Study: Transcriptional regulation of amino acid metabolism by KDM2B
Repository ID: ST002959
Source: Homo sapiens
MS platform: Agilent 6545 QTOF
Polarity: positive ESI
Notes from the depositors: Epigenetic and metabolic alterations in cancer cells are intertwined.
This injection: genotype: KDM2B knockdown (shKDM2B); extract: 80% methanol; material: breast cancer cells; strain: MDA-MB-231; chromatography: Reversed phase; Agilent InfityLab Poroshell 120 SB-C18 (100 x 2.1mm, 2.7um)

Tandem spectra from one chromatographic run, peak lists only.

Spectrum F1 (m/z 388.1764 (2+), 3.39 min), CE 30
mz:69.837 ab:18
mz:74.061 ab:17
mz:85.029 ab:4
mz:86.061 ab:26
mz:98.061 ab:9
mz:110.060 ab:6
mz:128.071 ab:4
mz:140.070 ab:6
mz:158.081 ab:13
mz:176.092 ab:53
mz:177.095 ab:4
mz:190.444 ab:3
mz:221.124 ab:8
mz:246.121 ab:10
mz:263.146 ab:100
mz:264.149 ab:10
mz:281.267 ab:4
mz:299.277 ab:6
mz:346.040 ab:4
mz:493.968 ab:3
mz:582.246 ab:4
mz:600.261 ab:16

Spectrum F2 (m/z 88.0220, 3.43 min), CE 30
mz:56.051 ab:3
mz:68.050 ab:3
mz:69.071 ab:6
mz:70.066 ab:100
mz:72.999 ab:6

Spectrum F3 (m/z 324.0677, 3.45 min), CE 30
mz:74.006 ab:15
mz:76.022 ab:18
mz:86.006 ab:18
mz:88.022 ab:69
mz:90.055 ab:69
mz:92.017 ab:35
mz:120.011 ab:32
mz:131.994 ab:18
mz:162.004 ab:19
mz:170.027 ab:43
mz:173.038 ab:21
mz:187.983 ab:17
mz:189.016 ab:58
mz:191.048 ab:21
mz:205.064 ab:100
mz:207.025 ab:44
mz:217.009 ab:49
mz:223.076 ab:15
mz:235.019 ab:26
mz:244.074 ab:97
mz:256.077 ab:35
mz:277.033 ab:99

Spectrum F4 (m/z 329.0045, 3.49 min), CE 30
mz:70.066 ab:11
mz:75.027 ab:2
mz:89.895 ab:1
mz:98.984 ab:100
mz:116.071 ab:4
mz:136.820 ab:1
mz:171.075 ab:2
mz:174.993 ab:8
mz:176.990 ab:3
mz:185.092 ab:22
mz:186.095 ab:2
mz:196.061 ab:4
mz:213.089 ab:7
mz:283.087 ab:4
mz:287.914 ab:1
mz:293.113 ab:2

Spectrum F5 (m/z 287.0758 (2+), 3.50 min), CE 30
mz:67.982 ab:1
mz:72.441 ab:2
mz:74.018 ab:1
mz:87.352 ab:1
mz:91.396 ab:1
mz:97.029 ab:29
mz:107.049 ab:4
mz:111.661 ab:2
mz:112.051 ab:100
mz:113.055 ab:4
mz:119.085 ab:17
mz:135.080 ab:6
mz:136.062 ab:57
mz:137.066 ab:2
mz:239.392 ab:1
mz:250.090 ab:3
mz:266.618 ab:2
mz:277.708 ab:2
mz:317.399 ab:2

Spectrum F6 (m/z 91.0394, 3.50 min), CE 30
mz:55.935 ab:6
mz:70.066 ab:7
mz:72.082 ab:100
mz:72.938 ab:12
mz:73.085 ab:5

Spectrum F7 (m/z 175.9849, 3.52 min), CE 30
mz:62.991 ab:2
mz:74.938 ab:2
mz:84.960 ab:1
mz:86.007 ab:2
mz:88.022 ab:100
mz:89.026 ab:3
mz:90.018 ab:2
mz:94.066 ab:1
mz:95.017 ab:3
mz:98.985 ab:2
mz:114.957 ab:15
mz:115.964 ab:8
mz:116.973 ab:6
mz:117.980 ab:14
mz:130.033 ab:95
mz:131.036 ab:5
mz:132.028 ab:2
mz:132.967 ab:6
mz:133.975 ab:1
mz:143.959 ab:3
mz:161.009 ab:4
mz:161.969 ab:4

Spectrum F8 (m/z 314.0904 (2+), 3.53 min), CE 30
mz:70.470 ab:11
mz:76.040 ab:19
mz:84.045 ab:100
mz:90.056 ab:38
mz:91.055 ab:10
mz:130.049 ab:96
mz:140.017 ab:8
mz:144.066 ab:15
mz:149.023 ab:9
mz:177.033 ab:12
mz:179.049 ab:10
mz:191.048 ab:27
mz:193.065 ab:10
mz:199.072 ab:8
mz:231.044 ab:60
mz:233.060 ab:7
mz:235.022 ab:17
mz:243.044 ab:9
mz:249.036 ab:9
mz:308.091 ab:19
mz:322.106 ab:13
mz:369.092 ab:16

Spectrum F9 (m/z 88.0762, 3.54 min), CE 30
mz:56.050 ab:1
mz:68.050 ab:1
mz:69.071 ab:1
mz:70.066 ab:26
mz:72.045 ab:1
mz:72.999 ab:2
mz:88.076 ab:100

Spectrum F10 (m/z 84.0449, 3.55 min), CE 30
mz:55.055 ab:1
mz:56.050 ab:19
mz:84.045 ab:100

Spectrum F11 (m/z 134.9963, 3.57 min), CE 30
mz:58.944 ab:21
mz:82.894 ab:17
mz:84.961 ab:94
mz:91.055 ab:50
mz:95.050 ab:30
mz:104.948 ab:24
mz:107.049 ab:100

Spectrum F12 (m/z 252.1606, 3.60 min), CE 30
mz:55.086 ab:28
mz:57.071 ab:69
mz:69.071 ab:43
mz:97.065 ab:29
mz:98.985 ab:100
mz:162.073 ab:32
mz:191.236 ab:28
mz:197.115 ab:37
mz:223.894 ab:41
mz:230.878 ab:28
mz:252.158 ab:41

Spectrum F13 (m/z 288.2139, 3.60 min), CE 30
mz:95.050 ab:6
mz:107.049 ab:21
mz:119.085 ab:100
mz:120.089 ab:5
mz:135.081 ab:30
mz:243.721 ab:3

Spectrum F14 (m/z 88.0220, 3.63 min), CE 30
mz:56.050 ab:2
mz:68.050 ab:2
mz:69.071 ab:8
mz:70.066 ab:100
mz:72.999 ab:8

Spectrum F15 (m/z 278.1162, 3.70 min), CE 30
mz:126.973 ab:22
mz:129.164 ab:24
mz:149.023 ab:90
mz:223.076 ab:38
mz:235.169 ab:100
mz:255.712 ab:26
mz:261.186 ab:37

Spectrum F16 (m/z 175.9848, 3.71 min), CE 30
mz:62.990 ab:2
mz:74.938 ab:2
mz:77.006 ab:1
mz:84.960 ab:1
mz:86.006 ab:3
mz:88.022 ab:100
mz:89.026 ab:4
mz:90.018 ab:2
mz:94.066 ab:3
mz:95.017 ab:2
mz:98.985 ab:2
mz:106.964 ab:2
mz:114.957 ab:17
mz:115.964 ab:10
mz:116.972 ab:7
mz:117.980 ab:15
mz:130.033 ab:87
mz:131.036 ab:7
mz:132.967 ab:6
mz:143.959 ab:3
mz:161.009 ab:4
mz:161.969 ab:5

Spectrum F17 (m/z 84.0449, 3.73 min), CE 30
mz:55.055 ab:1
mz:56.050 ab:18
mz:84.045 ab:100

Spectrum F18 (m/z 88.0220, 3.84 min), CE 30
mz:56.050 ab:4
mz:68.050 ab:2
mz:69.071 ab:8
mz:70.066 ab:100
mz:72.999 ab:9

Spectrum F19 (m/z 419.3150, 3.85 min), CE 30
mz:57.071 ab:49
mz:58.932 ab:1
mz:71.086 ab:100
mz:72.090 ab:3
mz:85.102 ab:58
mz:86.105 ab:2
mz:104.900 ab:1
mz:149.023 ab:86
mz:150.027 ab:4
mz:167.033 ab:5
mz:199.112 ab:1

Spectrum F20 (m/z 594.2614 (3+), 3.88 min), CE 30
mz:129.102 ab:36
mz:136.061 ab:82
mz:181.061 ab:42
mz:186.965 ab:23
mz:201.147 ab:21
mz:217.082 ab:100
mz:236.206 ab:24
mz:245.076 ab:32
mz:312.669 ab:25
mz:346.095 ab:27
mz:374.696 ab:31
mz:462.874 ab:34
mz:492.234 ab:31
mz:610.955 ab:28

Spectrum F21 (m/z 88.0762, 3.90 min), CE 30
mz:56.050 ab:1
mz:68.050 ab:1
mz:69.071 ab:2
mz:70.066 ab:25
mz:72.045 ab:1
mz:72.999 ab:2
mz:88.076 ab:100

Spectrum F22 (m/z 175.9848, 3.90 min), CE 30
mz:62.991 ab:1
mz:74.938 ab:2
mz:84.960 ab:2
mz:86.007 ab:2
mz:88.022 ab:100
mz:89.025 ab:4
mz:90.018 ab:2
mz:94.066 ab:2
mz:95.017 ab:3
mz:98.985 ab:2
mz:114.957 ab:19
mz:115.964 ab:8
mz:116.973 ab:6
mz:117.980 ab:14
mz:130.033 ab:93
mz:131.036 ab:5
mz:132.967 ab:7
mz:133.975 ab:2
mz:143.959 ab:3
mz:149.023 ab:1
mz:161.009 ab:5
mz:161.971 ab:5

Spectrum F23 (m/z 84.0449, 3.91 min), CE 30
mz:55.055 ab:1
mz:56.050 ab:18
mz:84.045 ab:100

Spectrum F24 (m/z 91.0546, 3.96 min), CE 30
mz:65.040 ab:13
mz:70.066 ab:3
mz:72.082 ab:31
mz:73.085 ab:3
mz:91.055 ab:100

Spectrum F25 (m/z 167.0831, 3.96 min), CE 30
mz:103.055 ab:1
mz:107.050 ab:1
mz:120.081 ab:100
mz:121.085 ab:13
mz:131.050 ab:4
mz:149.060 ab:2

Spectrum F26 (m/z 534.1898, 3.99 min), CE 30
mz:54.914 ab:2
mz:93.907 ab:2
mz:120.081 ab:4
mz:124.018 ab:2
mz:166.087 ab:3
mz:204.032 ab:9
mz:205.151 ab:2
mz:222.043 ab:58
mz:240.053 ab:23
mz:242.198 ab:2
mz:320.800 ab:2
mz:351.100 ab:10
mz:353.131 ab:2
mz:369.112 ab:100
mz:370.116 ab:9
mz:387.125 ab:4
mz:518.123 ab:2

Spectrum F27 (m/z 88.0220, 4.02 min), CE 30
mz:56.051 ab:4
mz:68.050 ab:3
mz:69.071 ab:12
mz:70.066 ab:100
mz:72.999 ab:10

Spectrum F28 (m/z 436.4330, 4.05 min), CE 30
mz:57.071 ab:68
mz:59.032 ab:14
mz:69.946 ab:14
mz:71.086 ab:96
mz:75.027 ab:44
mz:85.102 ab:77
mz:93.038 ab:44
mz:97.047 ab:16
mz:99.063 ab:17
mz:110.010 ab:13
mz:113.132 ab:16
mz:117.074 ab:100
mz:131.088 ab:35
mz:135.083 ab:30
mz:136.109 ab:14
mz:149.023 ab:16
mz:175.151 ab:18
mz:270.947 ab:14
mz:283.282 ab:18
mz:301.290 ab:35
mz:357.354 ab:27

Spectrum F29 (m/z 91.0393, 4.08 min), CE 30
mz:59.031 ab:4
mz:60.045 ab:4
mz:61.986 ab:4
mz:70.066 ab:8
mz:72.082 ab:100
mz:72.938 ab:7

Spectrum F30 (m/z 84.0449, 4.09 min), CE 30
mz:55.055 ab:1
mz:56.050 ab:19
mz:84.045 ab:100

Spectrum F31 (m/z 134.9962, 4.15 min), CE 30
mz:53.039 ab:10
mz:78.920 ab:11
mz:84.960 ab:100
mz:90.018 ab:9
mz:91.055 ab:21
mz:103.028 ab:10
mz:107.050 ab:63
mz:116.005 ab:10

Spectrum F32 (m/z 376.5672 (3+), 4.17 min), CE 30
mz:84.081 ab:39
mz:86.097 ab:50
mz:129.102 ab:100
mz:143.117 ab:31
mz:148.060 ab:13
mz:171.113 ab:5
mz:183.112 ab:6
mz:201.123 ab:76
mz:229.118 ab:10
mz:299.208 ab:7
mz:308.182 ab:5
mz:310.182 ab:6
mz:358.704 ab:52
mz:359.207 ab:11
mz:404.261 ab:7
mz:615.362 ab:5
mz:619.353 ab:19
mz:699.374 ab:5
mz:716.400 ab:49
mz:717.401 ab:19
mz:718.401 ab:5
mz:815.474 ab:6

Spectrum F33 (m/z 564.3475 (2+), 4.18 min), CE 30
mz:84.081 ab:24
mz:86.097 ab:5
mz:129.102 ab:100
mz:130.106 ab:6
mz:228.135 ab:12
mz:242.188 ab:20
mz:295.213 ab:7
mz:299.208 ab:11
mz:313.225 ab:15
mz:327.204 ab:27
mz:358.704 ab:13
mz:384.294 ab:7
mz:507.810 ab:7
mz:615.362 ab:6
mz:699.374 ab:6
mz:716.401 ab:93
mz:717.401 ab:36
mz:815.481 ab:19
mz:816.469 ab:6
mz:886.507 ab:59
mz:887.514 ab:28
mz:931.317 ab:5

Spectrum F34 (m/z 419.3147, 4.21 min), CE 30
mz:57.071 ab:46
mz:71.086 ab:100
mz:72.090 ab:4
mz:85.102 ab:51
mz:86.105 ab:2
mz:112.097 ab:1
mz:127.148 ab:2
mz:142.056 ab:1
mz:149.023 ab:93
mz:150.027 ab:5
mz:165.043 ab:1
mz:167.033 ab:3
mz:175.985 ab:1

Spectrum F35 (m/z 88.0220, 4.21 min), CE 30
mz:56.050 ab:3
mz:68.050 ab:2
mz:69.071 ab:9
mz:70.066 ab:100
mz:72.999 ab:9

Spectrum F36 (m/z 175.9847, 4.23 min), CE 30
mz:62.990 ab:1
mz:74.938 ab:3
mz:77.006 ab:1
mz:84.960 ab:1
mz:86.007 ab:3
mz:88.022 ab:100
mz:89.026 ab:3
mz:90.018 ab:2
mz:95.017 ab:2
mz:98.985 ab:1
mz:114.957 ab:16
mz:115.964 ab:11
mz:116.972 ab:8
mz:117.980 ab:15
mz:130.033 ab:86
mz:131.036 ab:5
mz:132.028 ab:2
mz:132.967 ab:7
mz:133.975 ab:2
mz:143.959 ab:3
mz:161.009 ab:5
mz:161.969 ab:5

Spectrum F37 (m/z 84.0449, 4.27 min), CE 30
mz:55.055 ab:1
mz:56.050 ab:20
mz:84.045 ab:100

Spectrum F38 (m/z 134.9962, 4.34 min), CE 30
mz:58.944 ab:9
mz:84.960 ab:100
mz:88.040 ab:12
mz:91.055 ab:16
mz:95.050 ab:13
mz:107.050 ab:40

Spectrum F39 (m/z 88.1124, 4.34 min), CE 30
mz:56.051 ab:4
mz:68.050 ab:3
mz:69.071 ab:3
mz:70.066 ab:100
mz:72.045 ab:4
mz:72.999 ab:9

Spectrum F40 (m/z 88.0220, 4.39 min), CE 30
mz:56.050 ab:3
mz:68.050 ab:3
mz:69.071 ab:8
mz:70.066 ab:100
mz:72.999 ab:10

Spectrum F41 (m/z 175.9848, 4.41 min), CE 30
mz:62.991 ab:1
mz:74.938 ab:2
mz:84.960 ab:2
mz:86.006 ab:3
mz:88.022 ab:100
mz:89.026 ab:4
mz:90.018 ab:2
mz:94.066 ab:1
mz:95.016 ab:1
mz:98.985 ab:1
mz:114.957 ab:16
mz:115.964 ab:10
mz:116.973 ab:6
mz:117.980 ab:13
mz:130.033 ab:86
mz:131.036 ab:5
mz:132.028 ab:2
mz:132.967 ab:5
mz:133.975 ab:2
mz:143.959 ab:3
mz:161.009 ab:4
mz:161.969 ab:4

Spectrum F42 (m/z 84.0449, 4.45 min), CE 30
mz:55.055 ab:2
mz:56.050 ab:19
mz:84.045 ab:100

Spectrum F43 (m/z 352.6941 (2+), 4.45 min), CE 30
mz:70.711 ab:22
mz:74.061 ab:79
mz:84.045 ab:20
mz:86.097 ab:100
mz:88.040 ab:26
mz:116.034 ab:17
mz:134.045 ab:81
mz:141.066 ab:22
mz:159.076 ab:22
mz:179.111 ab:15
mz:187.072 ab:21
mz:235.093 ab:29
mz:263.175 ab:16
mz:272.177 ab:31
mz:357.213 ab:61
mz:442.306 ab:73
mz:443.305 ab:15
mz:458.262 ab:15
mz:470.302 ab:31
mz:527.315 ab:16
mz:543.347 ab:29
mz:571.341 ab:22

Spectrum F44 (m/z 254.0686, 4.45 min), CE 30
mz:56.050 ab:5
mz:57.071 ab:4
mz:58.066 ab:3
mz:71.086 ab:4
mz:81.071 ab:5
mz:83.086 ab:2
mz:85.102 ab:4
mz:87.045 ab:4
mz:98.985 ab:7
mz:102.055 ab:5
mz:144.065 ab:24
mz:161.097 ab:13
mz:166.053 ab:10
mz:190.070 ab:100
mz:191.076 ab:3
mz:197.117 ab:4
mz:237.235 ab:2

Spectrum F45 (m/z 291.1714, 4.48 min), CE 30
mz:55.903 ab:6
mz:157.067 ab:7
mz:172.857 ab:6
mz:173.079 ab:6
mz:186.092 ab:27
mz:210.093 ab:12
mz:218.868 ab:7
mz:227.109 ab:11
mz:228.105 ab:100
mz:245.120 ab:14
mz:246.113 ab:87

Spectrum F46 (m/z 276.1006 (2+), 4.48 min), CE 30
mz:66.805 ab:14
mz:70.066 ab:28
mz:70.625 ab:30
mz:71.086 ab:17
mz:76.040 ab:35
mz:84.045 ab:99
mz:117.067 ab:14
mz:130.049 ab:100
mz:132.102 ab:14
mz:147.077 ab:18
mz:150.083 ab:14
mz:165.328 ab:15
mz:178.020 ab:14
mz:203.148 ab:14
mz:211.020 ab:39
mz:235.169 ab:21
mz:244.169 ab:14
mz:258.063 ab:32
mz:306.719 ab:15
mz:319.122 ab:28
mz:422.156 ab:48
mz:448.241 ab:16

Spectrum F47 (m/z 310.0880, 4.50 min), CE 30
mz:76.022 ab:16
mz:100.022 ab:5
mz:104.071 ab:100
mz:134.009 ab:16
mz:145.043 ab:11
mz:162.004 ab:8
mz:179.031 ab:36
mz:190.055 ab:8
mz:202.108 ab:8
mz:207.079 ab:20
mz:234.041 ab:7
mz:236.930 ab:6
mz:244.028 ab:12
mz:248.980 ab:5
mz:252.943 ab:12
mz:254.942 ab:26
mz:256.027 ab:5
mz:264.871 ab:10
mz:267.885 ab:5
mz:274.036 ab:26
mz:282.884 ab:6
mz:292.049 ab:14

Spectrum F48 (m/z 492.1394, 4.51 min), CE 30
mz:158.117 ab:52
mz:202.108 ab:100
mz:220.119 ab:36
mz:247.049 ab:57
mz:256.027 ab:16
mz:260.009 ab:26
mz:273.030 ab:18
mz:274.036 ab:57
mz:291.042 ab:38
mz:292.049 ab:55
mz:314.059 ab:20
mz:344.069 ab:26
mz:345.088 ab:24
mz:354.053 ab:17
mz:362.078 ab:80
mz:363.080 ab:14
mz:401.065 ab:16
mz:403.092 ab:19
mz:419.072 ab:24
mz:456.119 ab:20
mz:474.127 ab:21
mz:492.141 ab:27

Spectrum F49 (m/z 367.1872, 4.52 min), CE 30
mz:62.061 ab:23
mz:86.097 ab:17
mz:157.814 ab:16
mz:228.102 ab:38
mz:246.114 ab:100
mz:274.109 ab:58
mz:322.809 ab:34
mz:340.819 ab:39

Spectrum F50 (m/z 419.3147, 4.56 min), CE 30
mz:57.071 ab:43
mz:70.066 ab:1
mz:71.086 ab:100
mz:72.090 ab:4
mz:85.102 ab:51
mz:86.105 ab:2
mz:127.148 ab:1
mz:149.023 ab:83
mz:150.027 ab:4
mz:167.033 ab:3
mz:184.814 ab:1
mz:190.961 ab:1
mz:386.360 ab:1
mz:396.092 ab:1
mz:412.137 ab:1

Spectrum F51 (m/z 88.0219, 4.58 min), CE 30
mz:56.050 ab:3
mz:69.071 ab:7
mz:70.066 ab:100
mz:72.999 ab:8

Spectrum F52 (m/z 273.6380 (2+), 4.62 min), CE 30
mz:61.616 ab:11
mz:71.419 ab:19
mz:74.006 ab:21
mz:86.097 ab:67
mz:106.857 ab:10
mz:119.027 ab:27
mz:128.408 ab:10
mz:157.134 ab:27
mz:159.095 ab:16
mz:161.093 ab:22
mz:175.118 ab:19
mz:185.129 ab:21
mz:187.091 ab:95
mz:209.117 ab:84
mz:209.620 ab:25
mz:244.115 ab:11
mz:258.903 ab:27
mz:273.639 ab:57
mz:304.161 ab:100
mz:339.694 ab:12
mz:351.738 ab:11
mz:417.247 ab:17

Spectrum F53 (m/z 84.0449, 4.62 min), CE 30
mz:55.055 ab:2
mz:56.050 ab:19
mz:71.952 ab:1
mz:84.045 ab:100

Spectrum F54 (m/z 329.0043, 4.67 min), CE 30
mz:57.071 ab:2
mz:68.037 ab:1
mz:70.066 ab:3
mz:75.027 ab:1
mz:84.081 ab:3
mz:98.985 ab:100
mz:107.901 ab:1
mz:174.993 ab:7
mz:176.990 ab:4
mz:323.907 ab:1

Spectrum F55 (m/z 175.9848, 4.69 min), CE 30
mz:62.991 ab:2
mz:72.082 ab:4
mz:74.938 ab:3
mz:84.960 ab:2
mz:86.007 ab:3
mz:87.027 ab:8
mz:88.022 ab:100
mz:89.025 ab:4
mz:94.066 ab:2
mz:95.017 ab:2
mz:114.957 ab:19
mz:115.964 ab:10
mz:116.972 ab:9
mz:117.980 ab:18
mz:130.033 ab:85
mz:131.036 ab:5
mz:132.967 ab:8
mz:133.975 ab:2
mz:143.959 ab:4
mz:159.048 ab:7
mz:161.009 ab:6
mz:161.971 ab:5

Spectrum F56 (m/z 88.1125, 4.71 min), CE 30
mz:56.051 ab:4
mz:69.071 ab:3
mz:70.066 ab:100
mz:71.069 ab:3
mz:72.045 ab:5
mz:72.999 ab:10

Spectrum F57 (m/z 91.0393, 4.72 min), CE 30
mz:59.031 ab:9
mz:70.066 ab:8
mz:72.082 ab:100
mz:72.938 ab:8
mz:73.085 ab:8
mz:77.042 ab:4

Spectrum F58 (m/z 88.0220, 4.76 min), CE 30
mz:56.050 ab:4
mz:60.045 ab:2
mz:69.071 ab:6
mz:70.066 ab:100
mz:72.999 ab:9

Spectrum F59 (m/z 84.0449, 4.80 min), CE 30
mz:55.055 ab:1
mz:56.050 ab:18
mz:84.045 ab:100

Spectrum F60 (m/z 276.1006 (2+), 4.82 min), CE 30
mz:70.066 ab:16
mz:70.909 ab:10
mz:72.081 ab:28
mz:76.040 ab:24
mz:84.045 ab:100
mz:102.055 ab:7
mz:109.053 ab:10
mz:114.055 ab:8
mz:130.051 ab:83
mz:142.050 ab:9
mz:193.073 ab:26
mz:211.020 ab:32
mz:235.169 ab:10
mz:243.044 ab:7
mz:244.111 ab:16
mz:244.586 ab:17
mz:246.128 ab:13
mz:267.590 ab:13
mz:278.099 ab:18
mz:319.128 ab:25
mz:324.067 ab:22
mz:422.156 ab:56
